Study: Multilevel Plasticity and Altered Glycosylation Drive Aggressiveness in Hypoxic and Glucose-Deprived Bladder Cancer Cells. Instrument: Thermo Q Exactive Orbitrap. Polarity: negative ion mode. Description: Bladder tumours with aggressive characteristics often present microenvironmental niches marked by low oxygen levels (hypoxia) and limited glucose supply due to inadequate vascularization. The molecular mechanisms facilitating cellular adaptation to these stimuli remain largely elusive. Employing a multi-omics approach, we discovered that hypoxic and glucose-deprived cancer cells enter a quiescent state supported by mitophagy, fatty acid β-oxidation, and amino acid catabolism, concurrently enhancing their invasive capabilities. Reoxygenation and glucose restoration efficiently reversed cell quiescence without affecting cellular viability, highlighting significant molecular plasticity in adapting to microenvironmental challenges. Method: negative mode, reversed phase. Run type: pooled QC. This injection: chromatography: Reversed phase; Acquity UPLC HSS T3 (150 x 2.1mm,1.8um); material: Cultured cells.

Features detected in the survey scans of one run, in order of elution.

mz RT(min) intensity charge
155.0206 15.28 1.4e5 -
742.5424 15.28 1.2e5 -
368.2430 15.28 1.1e5 -
746.5141 15.28 9.5e4 -
112.0143 15.28 9.2e4 -
716.5267 15.28 8.9e4 -
351.2529 15.28 8.6e4 -
185.0327 15.28 8.5e4 -
340.2131 15.28 6.7e4 -
299.1986 15.28 6.1e4 -
111.0191 15.28 6.1e4 -
153.0048 15.28 5.2e4 -
459.3285 15.28 4.8e4 -
370.9958 15.28 4.8e4 -
221.0128 15.28 4.5e4 -
190.0369 15.28 3.9e4 -
101.9328 15.28 3.9e4 -
143.9272 15.28 3.8e4 -
101.9223 15.28 3.5e4 -
719.4900 15.30 1.5e5 -
167.9314 15.30 1.5e5 -
121.9433 15.30 1.2e5 -
774.5425 15.30 8.6e4 -
107.9194 15.30 5.6e4 -
771.5216 15.30 5.1e4 -
212.0058 15.30 4.2e4 -
110.9748 15.30 4.0e4 -
119.9461 15.33 3.8e5 -
569.4557 15.33 2.2e5 1
127.0254 15.33 1.7e5 -
160.9350 15.33 1.5e5 -
155.8651 15.33 8.8e4 -
291.9280 15.33 7.2e4 -
522.3242 15.33 6.2e4 -
209.9691 15.33 5.6e4 -
347.9908 15.33 4.5e4 -
265.0122 15.33 4.5e4 -
188.0213 15.33 4.2e4 -
211.0488 15.35 2.5e5 -
194.9058 15.35 7.4e4 -
152.9858 15.35 6.3e4 -
766.5140 15.35 6.1e4 -
148.0255 15.35 5.6e4 -
136.9907 15.35 5.2e4 -
377.2744 15.35 4.6e4 -
216.0641 15.35 4.2e4 -
111.9464 15.35 4.2e4 -
255.2336 15.37 4.9e5 -
132.9227 15.37 2.8e5 -
156.9805 15.37 1.5e5 -
745.5067 15.37 1.5e5 -
773.5378 15.37 1.4e5 -
165.0189 15.37 1.0e5 -
146.9596 15.37 1.0e5 -
859.5375 15.37 9.8e4 -
174.0016 15.37 8.9e4 -
253.2180 15.37 8.1e4 -
911.5681 15.37 7.9e4 -
323.2216 15.37 6.8e4 -
775.5500 15.37 4.8e4 -
723.5218 15.37 4.4e4 -
159.0419 15.39 2.1e5 -
117.9182 15.39 1.6e5 -
833.5225 15.39 1.2e5 -
888.5709 15.39 9.4e4 -
855.5066 15.39 7.6e4 -
136.8979 15.39 7.6e4 -
161.0576 15.39 7.2e4 -
134.9359 15.39 4.9e4 -
762.5100 15.39 4.8e4 -
127.9957 15.39 4.3e4 -
749.5852 15.39 3.9e4 -
180.9810 15.39 3.6e4 -
159.1022 15.42 5.0e4 -
344.9581 15.42 4.7e4 -
180.0161 15.42 3.7e4 -
187.0372 15.42 3.5e4 -
720.4942 15.44 6.4e4 -
142.0155 15.44 4.8e4 -
175.0253 15.44 4.5e4 -
185.0816 15.44 3.5e4 -
601.5185 15.46 5.2e5 -
748.5284 15.46 1.8e5 -
881.5226 15.46 1.7e5 1
793.5380 15.46 1.5e5 -
574.4993 15.46 1.5e5 -
256.2370 15.46 8.5e4 -
127.9265 15.46 8.0e4 -
477.3271 15.46 6.2e4 -
113.0235 15.46 5.9e4 -
834.5263 15.46 5.7e4 -
154.9650 15.46 5.3e4 -
576.4957 15.46 4.2e4 -
777.5511 15.48 1.7e5 -
214.8330 15.50 5.4e5 -
747.5687 15.50 2.7e5 -
653.8122 15.52 5.7e5 -
199.8497 15.52 5.6e5 -
180.9233 15.52 5.3e5 -
246.8487 15.52 4.9e5 -
278.8211 15.52 4.8e5 -
244.8073 15.52 4.7e5 -
236.0444 15.52 4.7e5 -
130.9651 15.52 4.7e5 -
246.8053 15.52 4.7e5 -
164.9472 15.52 4.6e5 -
161.9479 15.52 4.0e5 -
201.8499 15.52 3.8e5 -
135.9122 15.52 3.7e5 -
152.0348 15.52 2.5e5 -
134.0465 15.52 2.2e5 -
182.9457 15.52 2.0e5 -
138.0190 15.54 5.7e5 -
219.1757 15.54 5.7e5 -
115.0756 15.54 4.9e5 -
206.9219 15.54 4.6e5 -
187.8395 15.54 4.6e5 -
464.8241 15.54 4.2e5 -
532.8117 15.54 3.8e5 -
263.8776 15.54 3.8e5 -
601.7973 15.54 3.5e5 -
558.8266 15.54 3.5e5 -
222.8996 15.54 3.3e5 -
470.8411 15.54 3.0e5 -
505.8149 15.54 2.8e5 -
539.8263 15.54 2.7e5 -
716.7803 15.54 2.6e5 -
194.9242 15.54 2.4e5 -
101.0599 15.54 2.4e5 -
223.7986 15.54 2.3e5 -
129.0914 15.54 2.1e5 -
80.9738 15.54 1.9e5 -
358.9739 15.54 1.9e5 -
185.1545 15.54 1.7e5 -
241.2179 15.54 1.6e5 -
205.1599 15.54 1.6e5 -
166.0505 15.54 1.5e5 -
100.9028 15.56 5.6e5 -
156.9292 15.56 5.4e5 -
292.8923 15.56 5.3e5 -
144.9035 15.56 5.2e5 -
200.9197 15.56 4.9e5 -
102.9012 15.56 4.6e5 -
428.8677 15.56 4.4e5 -
142.8961 15.56 4.2e5 -
375.8556 15.56 3.9e5 -
208.9484 15.56 3.4e5 -
158.9281 15.56 3.4e5 -
602.7942 15.56 3.2e5 -
324.8809 15.56 3.0e5 -
344.9024 15.56 2.9e5 -
318.8560 15.56 2.6e5 -
306.8305 15.56 2.6e5 -
144.8941 15.56 2.4e5 -
266.9111 15.56 2.3e5 -
100.9525 15.56 2.1e5 -
308.8273 15.56 2.0e5 -
157.0235 15.56 1.8e5 -
110.9330 15.56 1.7e5 -
191.9235 15.56 1.6e5 -
208.0982 15.56 1.6e5 -
324.9092 15.56 1.5e5 -
199.1704 15.56 1.5e5 -
372.9894 15.56 1.5e5 -
110.9835 15.58 4.6e5 -
204.9568 15.58 3.8e5 -
176.8431 15.58 3.6e5 -
540.8236 15.58 3.1e5 -
264.8740 15.58 2.9e5 -
178.8434 15.58 2.5e5 -
256.9215 15.58 2.3e5 -
438.8570 15.58 2.1e5 -
137.0350 15.58 1.9e5 -
180.8401 15.58 1.9e5 -
476.7774 15.58 1.8e5 -
227.2021 15.58 1.6e5 -
444.8410 15.58 1.6e5 -
460.8053 15.60 4.1e5 -
191.9286 15.60 3.7e5 -
376.8524 15.60 3.1e5 -
370.8700 15.60 3.0e5 -
204.9443 15.60 2.5e5 -
222.8637 15.60 2.5e5 -
180.9649 15.60 2.3e5 -
152.9837 15.60 1.9e5 -
392.8477 15.60 1.9e5 -
464.7777 15.60 1.4e5 -
159.9464 15.60 1.3e5 -
254.9423 15.63 5.1e5 -
154.9821 15.63 4.1e5 -
184.9501 15.63 3.5e5 -
182.9775 15.63 3.5e5 -
340.8368 15.63 2.5e5 -
218.9826 15.63 1.9e5 -
376.8867 15.63 1.9e5 -
316.8710 15.63 1.7e5 -
176.8577 15.63 1.3e5 -
519.3290 15.65 4.8e5 -
252.9040 15.65 3.7e5 -
137.9171 15.65 3.4e5 -
306.9383 15.65 3.3e5 -
263.9167 15.65 3.0e5 -
386.8430 15.65 2.6e5 -
547.3244 15.65 2.1e5 -
291.9117 15.65 2.1e5 -
226.9462 15.65 1.9e5 -
221.8008 15.65 1.8e5 -
225.7962 15.65 1.6e5 -
438.8231 15.65 1.6e5 -
346.8418 15.65 1.5e5 -
276.8879 15.65 1.5e5 -
488.8476 15.65 1.5e5 -
138.8688 15.65 1.2e5 -
139.9151 15.65 1.0e5 -
340.9214 15.67 5.7e5 -
338.9176 15.67 5.6e5 -
118.0082 15.67 5.4e5 -
229.9595 15.67 5.4e5 -
320.9343 15.67 5.2e5 -
212.9581 15.67 5.0e5 -
138.8595 15.67 4.8e5 -
278.9504 15.67 4.2e5 -
386.8826 15.67 3.7e5 -
297.8390 15.67 3.7e5 -
308.9417 15.67 3.5e5 -
184.9628 15.67 3.4e5 -
270.9424 15.67 3.3e5 -
326.8310 15.67 2.8e5 -
358.8887 15.67 2.8e5 -
448.8548 15.67 2.8e5 -
234.7619 15.67 2.8e5 -
420.8600 15.67 2.6e5 -
102.9559 15.67 2.4e5 -
290.9015 15.67 2.4e5 -
380.9138 15.67 2.3e5 -
249.9114 15.67 2.1e5 -
230.7669 15.67 2.1e5 -
346.9385 15.67 1.9e5 -
226.9815 15.67 1.9e5 -
90.9971 15.67 1.6e5 -
432.8814 15.67 1.6e5 -
336.8940 15.67 1.6e5 -
374.9333 15.67 1.6e5 -
180.8615 15.67 1.5e5 -
396.8857 15.67 1.5e5 -
342.9166 15.67 1.5e5 -
348.9156 15.67 1.4e5 -
296.8406 15.67 1.2e5 -
226.9981 15.67 1.2e5 -
248.8878 15.67 1.2e5 -
267.9720 15.69 5.1e5 -
162.9826 15.69 4.6e5 -
190.9751 15.69 4.1e5 -
267.9220 15.69 4.1e5 -
194.9898 15.69 4.0e5 -
310.9225 15.69 3.1e5 -
352.8717 15.69 3.1e5 -
188.9492 15.69 2.3e5 -
366.9122 15.69 1.9e5 -
367.8472 15.69 1.8e5 -
173.9984 15.69 1.8e5 -
368.9159 15.69 1.7e5 -
175.9204 15.69 1.7e5 -
222.9853 15.69 1.7e5 -
165.8918 15.69 1.6e5 -
406.8705 15.69 1.6e5 -
348.9288 15.69 1.5e5 -
305.9011 15.69 1.5e5 -
370.9110 15.69 1.3e5 -
352.9063 15.69 1.3e5 -
240.8302 15.69 1.1e5 -
498.8028 15.69 1.1e5 -
300.9032 15.69 1.1e5 -
157.0114 15.69 1.1e5 -
324.9435 15.69 9.7e4 -
218.9706 15.71 5.2e5 -
150.9761 15.71 4.8e5 -
185.9495 15.71 4.7e5 -
176.9984 15.71 4.3e5 -
178.9882 15.71 4.0e5 -
170.8330 15.71 4.0e5 -
150.9770 15.71 3.7e5 -
140.9535 15.71 3.7e5 -
168.8359 15.71 3.0e5 -
150.9328 15.71 2.5e5 -
270.9300 15.71 2.5e5 -
248.9131 15.71 2.5e5 -
172.8300 15.71 2.1e5 -
268.9537 15.71 2.0e5 -
220.9885 15.71 1.9e5 -
178.9580 15.71 1.8e5 -
201.9941 15.71 1.8e5 -
178.9948 15.71 1.7e5 -
346.8910 15.71 1.6e5 -
150.9905 15.71 1.6e5 -
312.8552 15.71 1.5e5 -
288.9281 15.71 1.5e5 -
232.9153 15.71 1.3e5 -
406.8213 15.71 1.3e5 -
321.8733 15.71 1.3e5 -
378.8459 15.71 1.1e5 -
178.9532 15.73 4.6e5 -
179.0049 15.73 3.0e5 -
170.9458 15.73 2.9e5 -
252.9973 15.73 2.8e5 -
192.9935 15.73 2.8e5 -
164.8357 15.73 2.7e5 -
224.9513 15.73 2.6e5 -
146.0034 15.73 2.4e5 -
178.9992 15.73 2.4e5 -
316.8022 15.73 2.1e5 -
206.9177 15.73 1.9e5 -
259.9344 15.73 1.8e5 -
229.0052 15.73 1.6e5 -
240.9238 15.73 1.4e5 -
266.8860 15.73 1.4e5 -
288.8072 15.73 1.2e5 -
278.9435 15.73 1.1e5 -
281.0108 15.73 1.1e5 -
135.9907 15.73 1.1e5 -
236.9420 15.73 1.1e5 -
174.8651 15.73 1.1e5 -
142.9507 15.73 1.1e5 -
178.9235 15.73 1.0e5 -
161.8842 15.75 3.9e5 -
196.9439 15.75 3.8e5 -
236.9690 15.75 3.7e5 -
242.9349 15.75 3.0e5 -
195.8552 15.75 2.9e5 -
202.9397 15.75 2.6e5 -
368.8448 15.75 2.5e5 -
206.9832 15.75 2.4e5 -
230.9644 15.75 2.3e5 -
268.9196 15.75 2.2e5 -
230.8826 15.75 2.1e5 -
178.9646 15.75 1.9e5 -
207.9657 15.75 1.8e5 -
199.8499 15.75 1.8e5 -
227.9526 15.75 1.6e5 -
176.9789 15.75 1.5e5 -
310.8390 15.75 1.5e5 -
370.8390 15.75 1.5e5 -
200.9336 15.75 1.5e5 -
299.8943 15.75 1.4e5 -
335.8862 15.75 1.4e5 -
141.9591 15.75 1.4e5 -
239.9266 15.75 1.1e5 -
163.8819 15.75 1.0e5 -
364.8914 15.75 9.4e4 -
264.9642 15.75 9.2e4 -
267.8995 15.77 5.1e5 -
179.0429 15.77 4.1e5 -
197.8524 15.77 3.9e5 -
310.8581 15.77 3.8e5 -
192.9105 15.77 2.5e5 -
242.8764 15.77 2.4e5 -
284.9186 15.77 2.2e5 -
139.9775 15.77 2.2e5 -
219.9301 15.77 2.0e5 -
245.9512 15.77 1.8e5 -
151.0331 15.77 1.7e5 -
234.9794 15.77 1.5e5 -
242.9177 15.77 1.5e5 -
255.9481 15.77 1.5e5 -
191.9555 15.77 1.4e5 -
154.9594 15.77 1.4e5 -
312.9134 15.77 1.3e5 -
397.8569 15.77 1.1e5 -
181.9170 15.77 1.0e5 -
193.9936 15.77 9.8e4 -
188.8615 15.77 9.2e4 -
151.9041 15.77 9.0e4 -
355.0300 15.77 8.7e4 -
396.8392 15.80 3.1e5 -
269.9369 15.80 1.9e5 -
215.8801 15.80 1.7e5 -
148.9838 15.80 1.4e5 -
179.0071 15.80 1.4e5 -
265.8959 15.80 1.3e5 -
305.9272 15.80 1.3e5 -
405.8651 15.80 1.2e5 -
289.7966 15.80 9.0e4 -
246.9660 15.82 3.0e5 -
150.9773 15.82 2.5e5 -
144.9912 15.82 1.4e5 -
307.8911 15.82 1.2e5 -
295.8944 15.82 1.2e5 -
335.8998 15.84 2.4e5 -
363.8941 15.84 2.4e5 -
347.8496 15.84 9.3e4 -
265.8784 15.84 8.7e4 -
205.9159 15.86 2.9e5 -
223.9633 15.86 2.6e5 -
271.8884 15.86 1.6e5 -
247.9243 15.86 1.6e5 -
246.9427 15.86 1.6e5 -
505.8027 15.86 1.5e5 -
445.8136 15.86 1.4e5 -
469.7991 15.86 1.2e5 -
521.7756 15.86 1.1e5 -
